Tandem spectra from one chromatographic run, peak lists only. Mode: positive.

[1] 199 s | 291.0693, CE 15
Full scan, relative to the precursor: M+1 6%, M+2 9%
Abundant, over 50%: 161.0709
Less abundant, 10 to 50%: 159.0293	165.0633
Low abundance, up to 10%: 110.0723	120.0435	121.0850	130.9224	132.9076	143.0677	146.0895	147.0452	147.9807	147.9965	159.0225	162.0492	162.0994	163.9216	174.0158	195.8618	208.9627	215.8747	230.8648	232.8702	239.1748	245.0887	248.8824	264.1298	278.1844

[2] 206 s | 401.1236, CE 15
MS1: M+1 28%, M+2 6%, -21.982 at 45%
Abundant, over 50%: 314.0561
Less abundant, 10 to 50%: 265.1122	298.0610	304.1626	315.0580	327.0877
Low abundance, up to 10%: 112.0881	116.0695	122.0727	123.0793	127.0868	139.0864	140.0814	164.0017	195.1132	247.1043	255.1443	286.1482	299.0627	304.1536	315.3104	316.0493	316.0564	316.0682	327.8887	328.0872	329.0857	401.1187

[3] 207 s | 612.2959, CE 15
Abundant, over 50%: 231.0420	355.0724	612.3018
Less abundant, 10 to 50%: 116.0198	127.0858	131.0465	136.0603	155.0822	177.0317	179.0485	181.0980	185.0399	231.0475	232.0449	235.0185	238.1219	239.0660	243.0416	260.1212	261.1223	265.0361	335.1693	336.1718	353.1808	388.0480	421.0863	547.7931	582.2196

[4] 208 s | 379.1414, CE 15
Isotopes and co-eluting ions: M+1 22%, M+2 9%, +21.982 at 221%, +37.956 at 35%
Abundant, over 50%: 177.8091	249.0609	276.0849
Less abundant, 10 to 50%: 110.0698	120.0824	126.0376	127.0337	127.8886	143.0730	146.0143	154.0982	156.0651	158.0599	165.0671	165.0733	174.0227	180.1124	193.1339	205.9907	227.8212	234.9297	258.8550	264.0445	265.0273	294.1417	321.1332	342.6625	368.2633

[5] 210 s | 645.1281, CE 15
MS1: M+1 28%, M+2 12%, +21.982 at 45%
Abundant, over 50%: 231.0428
Less abundant, 10 to 50%: 116.0143	116.0175	131.0470	143.0424	162.0188	232.0433	249.0566	263.0181	266.9877	297.0034	387.0388	387.0518	388.0458	388.1662	404.7077	441.0607	479.2221	506.2037	516.0907	530.2165	538.7288	565.0629	577.1859	589.9281	602.5853	624.2227	645.1350

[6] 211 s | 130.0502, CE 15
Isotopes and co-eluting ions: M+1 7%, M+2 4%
Abundant, over 50%: 115.0559	117.0602
Less abundant, 10 to 50%: 113.9642

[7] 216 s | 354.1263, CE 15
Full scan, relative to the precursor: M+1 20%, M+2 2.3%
Abundant, over 50%: 112.0869	130.0653	156.9505	171.8622	180.0782	185.1010	231.1084	238.9125	282.1118	284.0858	327.2482
Less abundant, 10 to 50%: 125.0703	139.0898	145.0445	162.9362	165.9642	166.9631	167.0098	171.0544	185.0956	186.1124	194.9861	213.1192	230.0409	234.1178	251.1156	267.0773	277.7966

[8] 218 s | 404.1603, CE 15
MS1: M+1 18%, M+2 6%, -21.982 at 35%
Abundant, over 50%: 317.0923
Less abundant, 10 to 50%: 148.0071	164.0017	165.0097	191.9965	192.0557	207.0800	301.0968	318.0955	404.1600
Low abundance, up to 10%: 133.0630	149.0143	175.0726	176.0808	178.0413	192.9967	193.0057	193.0634	208.0832	251.0711	271.0873

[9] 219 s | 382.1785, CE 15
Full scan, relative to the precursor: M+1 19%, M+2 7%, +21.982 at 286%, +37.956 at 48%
Abundant, over 50%: 185.0983
Less abundant, 10 to 50%: 126.0248	186.1015
Low abundance, up to 10%: 125.0165	127.0279	127.0340	157.0671	170.0750	187.0935	338.1885

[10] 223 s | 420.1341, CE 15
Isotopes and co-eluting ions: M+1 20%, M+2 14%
Abundant, over 50%: 136.0618	333.0634
Less abundant, 10 to 50%: 117.0705	123.0934	140.0118	156.0134	168.0163	216.0390	219.1964	223.0555	224.0169	247.1296	256.9348	269.0208	269.9468	297.0934	299.0225	311.7799	315.1079	323.0783	333.0855	335.0661	335.1110	376.9657	388.7165	396.9892	418.1684	420.1360

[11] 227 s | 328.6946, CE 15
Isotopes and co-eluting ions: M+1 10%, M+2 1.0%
Abundant, over 50%: 103.0551	116.0898	120.0795	130.0511	140.0177	155.9268	166.9832	185.1727	217.8355	249.8343	250.3129	274.1874	317.9830
Less abundant, 10 to 50%: 117.0595	117.0731	127.0341	128.0619	129.1035	159.0859	176.1194	194.0150	227.9610	233.1063	285.0526	287.8561	292.1147	293.1973	310.7069

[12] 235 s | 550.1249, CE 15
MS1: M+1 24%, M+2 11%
Abundant, over 50%: 231.0421
Less abundant, 10 to 50%: 130.0515	131.0470	136.0408	139.0857	140.0172	142.0317	168.0110	170.0265	177.0321	185.0377	193.0594	197.0403	215.0470	243.0421	251.1138	254.1182	288.0669	421.0887	427.8322	475.0995	518.2380	533.3979	546.6024
Low abundance, up to 10%: 100.0222	113.0356	151.1279	289.3459

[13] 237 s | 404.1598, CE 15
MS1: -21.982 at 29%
Abundant, over 50%: 136.0627	317.0929
Less abundant, 10 to 50%: 122.0705	137.1102	148.0060	153.0637	158.0596	164.0034	175.0735	176.9413	178.0365	191.9964	192.0562	203.0878	205.8911	206.8990	222.8441	258.0846	263.1082	268.0475	272.1367	278.0329	291.0721	303.7024	306.1548	317.0838	330.1206	345.0245

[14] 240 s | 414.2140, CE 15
Abundant, over 50%: 129.1027	136.0634	189.9791	269.1222	362.0082
Less abundant, 10 to 50%: 116.0700	123.0571	162.0966	166.0311	185.1054	199.0662	212.0957	216.1385	228.9372	234.0059	240.1255	242.8652	258.1489	281.0352	288.7931	300.0517	308.0468	315.1096	336.1640	338.9641	355.8175	374.0709	382.7254

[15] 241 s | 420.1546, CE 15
Abundant, over 50%: 136.0624	333.0871
Less abundant, 10 to 50%: 303.0768	317.0949	376.9741	394.9853	420.1530
Low abundance, up to 10%: 136.0416	155.0527	164.0006	171.1508	184.0892	186.1030	198.0667	225.0868	226.0061	243.0903	253.9982	269.9497	297.0092	299.0855	300.0893	315.0705	315.1074	334.0919	335.0861	369.0245	401.9940

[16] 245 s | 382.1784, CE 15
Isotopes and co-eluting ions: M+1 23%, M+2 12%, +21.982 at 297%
Abundant, over 50%: 185.0981
Less abundant, 10 to 50%: 125.0171	126.0249
Low abundance, up to 10%: 127.0309	128.0193	157.0656	170.0729	186.0954	186.0999	186.1073	187.0919	187.0973	271.1859	340.1834

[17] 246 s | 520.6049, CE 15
Abundant, over 50%: 136.0617	140.0681	164.0010	285.1205	287.0469	308.9373	373.1964	406.9378
Less abundant, 10 to 50%: 110.0722	129.1021	165.0071	166.0832	231.0573	244.1487	249.0615	266.1133	268.1256	298.1411	301.1012	332.7868	339.8366	356.0352	394.0396	404.1532	409.2130	445.0353	446.0181	495.0588

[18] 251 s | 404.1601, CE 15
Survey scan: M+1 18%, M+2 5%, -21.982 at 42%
Abundant, over 50%: 317.0921
Less abundant, 10 to 50%: 148.0068	164.0018	165.0085	191.9965	192.0565	207.0790	301.0960	318.0949	404.1596
Low abundance, up to 10%: 133.0626	136.0607	149.0101	149.0151	175.0743	176.0812	193.0028	207.0836	208.0824	251.0695	252.0748	271.0884	302.1027	319.0861	319.0965	345.0884

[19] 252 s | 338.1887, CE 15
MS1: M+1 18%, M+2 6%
Abundant, over 50%: 185.0943	185.1006
Less abundant, 10 to 50%: 114.0556	122.0697	126.0244	136.0574	157.0680	160.0580	163.0534	167.0845	171.8586	186.1048	187.8564	188.8525	189.8693	202.0088	209.1046	230.2462	233.8577	241.1704	243.9295	249.1672	256.0942	282.1332	338.1854
Low abundance, up to 10%: 127.0307	136.9853	253.0249

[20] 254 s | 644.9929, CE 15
Abundant, over 50%: 100.0227	127.0214	129.1013	168.1005	185.1073	226.1112	249.0627	301.0768	319.1377	345.1794	387.0464	467.9683	481.2064	490.2090	540.3674	547.2502	559.2032	578.7592	595.2630	607.7993	616.1868	622.7887	634.8623	638.2643
Less abundant, 10 to 50%: 279.0652	308.1338	621.2693	625.3000

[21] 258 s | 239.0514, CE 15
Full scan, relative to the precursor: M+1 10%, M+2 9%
Abundant, over 50%: 120.0810	126.9051	134.9938	140.8971	156.0818	156.8668	157.1019	173.0957	197.1108	204.9757
Less abundant, 10 to 50%: 117.0693	136.9034	137.0685	149.9055	151.9227	152.8995	152.9198	159.8532	161.0714	168.0713	174.0890	174.9901	187.8282	193.0144	195.0769	201.9402	201.9966	229.8346

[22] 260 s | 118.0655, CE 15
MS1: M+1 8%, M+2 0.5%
Abundant, over 50%: 118.0662
Low abundance, up to 10%: 116.0500

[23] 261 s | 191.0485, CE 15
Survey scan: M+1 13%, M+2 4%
Abundant, over 50%: 107.0520	120.0814	145.0776
Less abundant, 10 to 50%: 102.0438	104.9599	114.0490	117.0608	121.0927	127.9042	128.0609	131.0581	131.0650	132.9054	133.0792	134.9464	138.0515	142.0629	144.0735	147.0652	148.0644	148.1176	149.0723	150.9152	151.9146	154.0732	173.0702	187.1272	188.1097

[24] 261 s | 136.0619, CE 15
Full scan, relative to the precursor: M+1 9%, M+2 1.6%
Abundant, over 50%: 110.0358	119.0382	136.0601

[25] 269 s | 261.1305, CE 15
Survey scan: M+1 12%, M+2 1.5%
Abundant, over 50%: 261.1302
Low abundance, up to 10%: 108.0471	110.0702	113.9100	118.0681	128.0590	131.9170	133.8999	133.9101	134.1572	135.0786	136.0837	143.0781	144.1011	148.9106	157.1059	162.9072	176.0429	179.9569	183.9797	184.8891	186.1039	188.0720	198.9090	203.8621	209.0468	209.8727	248.0711

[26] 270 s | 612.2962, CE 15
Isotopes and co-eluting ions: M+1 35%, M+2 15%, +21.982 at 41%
Abundant, over 50%: 231.0431	355.0745
Less abundant, 10 to 50%: 113.0369	127.0852	130.0488	130.0533	146.0606	153.0708	155.0810	177.0340	185.0408	186.0229	211.0183	217.0125	249.0936	279.0953	288.0593	308.1899	375.1794	469.2122	498.2753	499.9245	504.4938	548.5006	578.2275	583.2504	597.8932	606.7191

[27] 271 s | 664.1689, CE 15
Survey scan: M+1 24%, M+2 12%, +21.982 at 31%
Abundant, over 50%: 437.1503	566.1923
Less abundant, 10 to 50%: 231.0431	293.0980	438.1532	439.1484	535.1259	567.1953	664.1688
Low abundance, up to 10%: 114.0374	130.0504	131.0451	142.0865	177.0328	184.0964	185.0378	259.1106	261.1260	288.0643	294.1010	325.0984	335.0833	419.1391	491.1612	536.1290	548.1809	568.1920	589.1368

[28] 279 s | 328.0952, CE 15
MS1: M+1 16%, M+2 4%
Abundant, over 50%: 110.0745	122.0709	129.1023	138.9594	140.1082	150.0899	155.0809	156.1069	166.0324	171.1344	172.0764	181.1814	191.0437	196.8265	209.8708	209.8776	213.1201	218.0766	223.9121	224.9256	237.1639	249.8278	250.8393	260.0255	266.9414	271.1373
Less abundant, 10 to 50%: 116.0746	166.1249

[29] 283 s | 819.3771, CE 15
Abundant, over 50%: 819.3783
Less abundant, 10 to 50%: 804.7083	805.0513	809.3759
Low abundance, up to 10%: 483.0670	569.2855	582.9866	592.2739	638.3360	642.5051	743.1940	758.3987	773.6719	773.6901	784.6902	785.3801	785.8782	786.6896	789.0382	794.7075	795.0397	798.0315	799.7134	808.0216	809.7151	810.0480	813.7300	817.7203

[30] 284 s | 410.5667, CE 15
Abundant, over 50%: 136.0616
Less abundant, 10 to 50%: 102.0567	104.0486	104.0528	118.9235	129.1025	136.9326	155.0837	160.9341	170.0839	171.0766	173.0910	185.0918	196.0909	199.1069	218.8635	251.1805	257.1946	258.2032	262.1953	281.0337	307.9718	359.7811	402.2117	403.2968
Low abundance, up to 10%: 102.0930	267.1838	317.8139

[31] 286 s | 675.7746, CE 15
Abundant, over 50%: 234.9979	573.7175	574.2177
Less abundant, 10 to 50%: 147.0907	467.7125	538.1972	538.6918	566.7132	574.7181	574.7291	611.7440	646.7606	647.2526	647.2664
Low abundance, up to 10%: 360.4075	460.7227	468.2143	520.2046	539.2017	580.7252	603.2366	604.2321	606.2725	611.2494	646.7736	647.7551	650.2808	673.3239

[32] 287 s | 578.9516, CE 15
Abundant, over 50%: 110.0712	155.0780	176.0822	260.0862	295.0936	356.1212	380.1798	403.1684	437.2621	454.2203	459.1906	459.7195	461.1215	468.1823	488.2072	500.7795	522.1002	528.7693	529.7418	546.7887	556.7847	557.1985	560.3255	569.7902
Less abundant, 10 to 50%: 250.1234	407.6521	458.8886	565.1980

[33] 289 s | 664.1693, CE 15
Abundant, over 50%: 147.0920	437.1528
Less abundant, 10 to 50%: 148.0958	184.0993	293.0996	359.0977	437.1450	566.1891	566.2040	567.1959	635.7645	636.2665	664.1636
Low abundance, up to 10%: 131.0452	142.0865	177.0316	231.0415	293.0925	341.0877	359.1064	438.1499	438.1599	439.1502	456.7162	457.2208	535.1232	635.7783	637.2829

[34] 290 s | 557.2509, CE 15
Abundant, over 50%: 110.0724	257.1342	367.8076	452.2581	455.7213	497.7630	550.2713
Less abundant, 10 to 50%: 110.0764	148.0724	247.0806	309.1689	332.1696	358.1354	385.1195	409.7885	413.2054	427.7150	452.1196	463.5434	467.1576	479.2186	486.6573	506.2131	506.7007	510.2237	525.9135	534.7342	550.7437

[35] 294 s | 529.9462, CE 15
Abundant, over 50%: 129.1015	171.1144	206.8745	356.1665	462.2485	463.9213	529.9434
Less abundant, 10 to 50%: 133.0619	153.1068	155.0864	155.1194	157.0636	168.1129	182.1036	235.1575	302.8274	343.3248	344.9560	347.0305	356.2030	404.7485	415.2163	426.1964	427.2220	451.5497	463.2544	497.4010	522.7849

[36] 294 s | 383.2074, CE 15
Abundant, over 50%: 110.0720	120.0801	136.0624	182.9660	197.1331	328.1257	371.7309
Less abundant, 10 to 50%: 110.0678	139.0888	140.9573	144.0832	150.0940	157.1073	162.0728	164.0837	193.0396	193.9852	206.9891	211.0600	215.1380	236.0081	244.1317	250.1587	250.8170	265.0844	278.7254	336.8132	371.2385

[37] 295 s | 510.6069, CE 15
Abundant, over 50%: 110.0721	129.1029	136.0620	330.6612	339.0079	343.0911	376.9693	378.7379	385.0576	409.9755	487.4969
Less abundant, 10 to 50%: 120.0818	167.0821	173.0582	186.1768	200.1376	223.0234	240.1107	259.0770	284.1298	291.0347	337.0468	357.2437	404.2393	413.1510	416.7616	430.5080	510.6101

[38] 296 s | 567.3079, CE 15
Abundant, over 50%: 112.0862	129.1036	130.0500	231.0454	285.1030	295.0959	352.2517	354.0123	417.2255	488.5597	503.2878	507.2996	519.2478	552.3011	562.0001	562.1822
Less abundant, 10 to 50%: 180.0747	335.0869	343.7115	389.1537	441.9100	447.0058	485.6848	498.4983	515.7581	520.7337	537.2778	557.5937

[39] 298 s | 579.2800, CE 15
Abundant, over 50%: 129.1031	136.0778	152.0823	205.0967	303.0048	454.2227	457.7123	492.5762	494.7945	494.8979	499.7140	539.2609	574.4885
Less abundant, 10 to 50%: 112.0390	150.0522	160.1129	220.1123	231.0367	322.1514	351.2031	367.7005	463.3847	469.0684	496.2236	501.6136	528.7209	555.5753	561.9043

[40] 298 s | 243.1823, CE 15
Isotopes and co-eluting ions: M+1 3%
Abundant, over 50%: 110.0731	121.0745	142.0214	199.0839	199.9801	202.1110
Less abundant, 10 to 50%: 116.0722	137.0340	142.9082	148.0829	148.8958	155.8590	156.0109	156.0643	156.8901	157.0450	160.9355	166.1429	169.9413	182.0828	186.9127	200.1199	202.1048	202.1656	202.8763	211.0470	225.0713	229.9998

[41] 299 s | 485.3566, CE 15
Abundant, over 50%: 110.0712	120.0809	129.1010	184.1696	211.0344	258.1224	267.0374	406.1397	415.1367	417.2720	443.2693	479.2188	485.3556
Less abundant, 10 to 50%: 115.0874	127.0858	231.1386	238.1491	275.0536	296.8372	314.0674	353.6595	363.6856	397.1886	425.6949	428.7982	442.0711	446.8197	465.7793

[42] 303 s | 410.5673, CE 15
Abundant, over 50%: 136.0638
Less abundant, 10 to 50%: 104.0530	110.0725	120.0796	129.1020	139.0872	143.0492	155.0809	162.1143	183.1166	190.0618	193.9122	194.1260	197.1632	213.0985	221.1085	230.1126	240.1492	264.1010	271.1761	304.9874	316.0488	319.0212	331.1952	361.7249	369.1109	386.1591	388.8771

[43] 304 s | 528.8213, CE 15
Abundant, over 50%: 129.1015	141.0660	173.0898	173.1309	213.1226	253.0908	327.0873	410.1667	414.2240	422.9008	449.2897	465.2776	467.7483	483.7379	501.8300
Less abundant, 10 to 50%: 102.0782	110.0706	112.0798	129.1051	132.1054	186.0457	387.1121	391.2313	426.2169	453.6854	474.7578	495.1592	496.6911

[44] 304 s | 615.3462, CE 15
Abundant, over 50%: 241.0858	476.1899	499.9519	532.1304	549.6166	574.2873	607.7675	610.2800
Less abundant, 10 to 50%: 112.0873	129.0671	129.1010	130.0474	179.7849	226.1137	228.1065	386.0202	449.7273	489.9334	510.4258	517.8389	523.9105	551.3150	552.8330	557.2111	582.8019	591.9842	611.0037	615.3374

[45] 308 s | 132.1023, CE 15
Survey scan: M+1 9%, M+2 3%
Abundant, over 50%: 119.0361
Less abundant, 10 to 50%: 109.0530	118.0544

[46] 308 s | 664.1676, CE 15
Abundant, over 50%: 437.1525	566.1909
Less abundant, 10 to 50%: 130.0502	147.0902	147.0947	155.0476	183.1152	184.0961	240.1261	260.1110	293.0979	295.0930	438.1569	535.1242	536.1347	566.2046	567.1954	581.7530	608.2786	635.7550	635.7756	641.4723	653.3185	655.6841	664.1674
Low abundance, up to 10%: 177.0344	254.0605	259.1076

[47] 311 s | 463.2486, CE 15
Abundant, over 50%: 162.0782	192.1203	237.1320	252.0710	253.1654	448.9028
Less abundant, 10 to 50%: 129.1019	136.0753	148.0616	185.0856	188.0578	195.0399	201.0961	208.1458	209.1067	216.0675	242.0182	272.1359	297.0636	303.7730	310.1715	326.0789	357.0565	429.1896	436.3004	444.2427	445.2107	451.1373

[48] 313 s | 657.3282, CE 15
Abundant, over 50%: 129.1011	141.0661	470.2304	518.2697	555.2064	600.5521	622.8010	626.7878	628.9650	633.4957	649.6525
Less abundant, 10 to 50%: 143.0807	181.0556	356.1322	374.1068	385.1674	434.7563	458.7036	501.7234	506.6740	523.2086	543.2520	572.3201	597.2737	628.7700	634.3060	639.8485	654.6481

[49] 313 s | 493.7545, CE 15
Abundant, over 50%: 130.0498	136.0631	136.0778	363.2285	395.6736	408.7119	473.5594
Less abundant, 10 to 50%: 120.0799	188.0559	195.1116	209.9310	211.0554	225.1008	249.8939	257.0560	303.1299	321.1385	335.1385	344.9927	348.0642	383.1189	397.1937	421.0090	427.1696	462.1835	464.2300	475.8263	487.1444

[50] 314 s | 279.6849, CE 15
Abundant, over 50%: 201.0466
Less abundant, 10 to 50%: 120.0805	173.0519	183.1495	202.0474
Low abundance, up to 10%: 103.0544	121.0861	126.0924	128.0614	128.1111	129.0699	133.0187	144.1415	154.0759	154.0842	157.0992	170.0296	171.0373	183.0344	195.1526	196.9202	202.0545	202.0990	202.1698	206.1549	209.8709	240.1700	241.1556

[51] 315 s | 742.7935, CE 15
Abundant, over 50%: 742.7980
Less abundant, 10 to 50%: 677.2631	685.2744
Low abundance, up to 10%: 136.0623	386.8218	478.1934	517.2153	625.4470	641.2385	642.2444	664.7636	667.6005	677.2484	679.3400	685.7763	689.7674	693.0328	704.7681	711.7626	713.3328	725.7746	727.8448	729.2952	733.7885	734.2773	734.7725	735.7908	739.1444

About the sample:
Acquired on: Waters SYNAPT G2-S
